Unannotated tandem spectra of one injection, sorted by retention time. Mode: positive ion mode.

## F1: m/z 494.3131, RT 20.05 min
> 133.0851 [1]
> 309.2786 [3]
> 310.2834 [1]
> 494.3137 [100]

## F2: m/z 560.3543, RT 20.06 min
> 133.0861 [1]
> 309.2802 [3]
> 310.2833 [1]
> 560.3543 [100]

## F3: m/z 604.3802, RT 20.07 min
> 265.9630 [1]
> 309.2794 [3]
> 310.2820 [1]
> 538.3397 [2]
> 538.8442 [1]
> 604.3804 [100]

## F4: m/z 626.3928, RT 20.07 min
> 309.2801 [3]
> 560.3556 [2]
> 626.3929 [100]

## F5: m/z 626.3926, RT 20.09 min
> 309.2782 [3]
> 626.3926 [100]

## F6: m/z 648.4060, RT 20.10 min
> 309.2786 [4]
> 648.4058 [100]

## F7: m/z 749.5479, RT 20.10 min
> 714.9446 [1]
> 749.5482 [100]

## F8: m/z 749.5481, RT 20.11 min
> 749.5480 [100]

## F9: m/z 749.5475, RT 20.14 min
> 749.5482 [100]

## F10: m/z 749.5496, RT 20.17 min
> 749.5477 [100]

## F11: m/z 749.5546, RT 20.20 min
> 749.5491 [100]

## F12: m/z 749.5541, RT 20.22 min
> 749.5491 [100]

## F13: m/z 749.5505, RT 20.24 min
> 226.9528 [1]
> 749.5486 [100]

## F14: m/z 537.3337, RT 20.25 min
> 129.9879 [6]
> 265.9644 [9]
> 537.3334 [100]

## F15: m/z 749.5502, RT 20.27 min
> 226.9521 [1]
> 749.5486 [100]

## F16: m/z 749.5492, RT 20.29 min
> 749.5485 [100]

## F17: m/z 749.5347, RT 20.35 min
> 749.5471 [100]

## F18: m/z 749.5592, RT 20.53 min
> 749.5505 [100]

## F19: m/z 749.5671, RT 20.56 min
> 749.5502 [100]

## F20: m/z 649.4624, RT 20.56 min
> 242.9271 [4]
> 649.4595 [100]

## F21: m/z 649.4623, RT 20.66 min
> 649.3888 [4]
> 649.4582 [100]
> 649.9608 [90]

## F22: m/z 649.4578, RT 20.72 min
> 648.4507 [4]
> 649.4588 [100]

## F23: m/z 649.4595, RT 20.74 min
> 646.9130 [3]
> 649.4585 [100]

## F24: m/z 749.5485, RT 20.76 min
> 749.5490 [100]

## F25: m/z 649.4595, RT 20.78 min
> 646.9120 [3]
> 649.4592 [100]

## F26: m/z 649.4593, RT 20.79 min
> 646.9106 [2]
> 649.4577 [100]

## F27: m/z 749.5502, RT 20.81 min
> 749.5495 [100]

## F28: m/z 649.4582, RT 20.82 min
> 309.2785 [2]
> 649.4580 [100]

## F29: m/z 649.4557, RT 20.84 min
> 649.4585 [100]

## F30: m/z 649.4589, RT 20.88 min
> 648.4508 [2]
> 648.9506 [2]
> 649.4579 [100]

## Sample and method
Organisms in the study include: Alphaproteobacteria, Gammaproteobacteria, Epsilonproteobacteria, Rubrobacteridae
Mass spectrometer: maXis
Preparation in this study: Cultures (100 mL, mostly ASW/HD 1:10) grown 3-5 days; biomass extracted with acetone, reconstituted in acetonitrile; UPLC C18 column, positive ESI, Bruker maXis HD QToF, data-dependent MS/MS.
Study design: Sixty difficult-to-grow marine and terrestrial bacterial strains from four phyla were cultivated and their intracellular metabolomes profiled by LC-MS/MS. The aim was to compare metabolic potential across strains and phyla and pre-select promising producers of novel natural products. The design has one extract per strain and no treatment groups.
This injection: material: bacterial cells; extract: acetone extract of biomass; method: C18 reversed phase, positive ESI, maXis QToF
Project: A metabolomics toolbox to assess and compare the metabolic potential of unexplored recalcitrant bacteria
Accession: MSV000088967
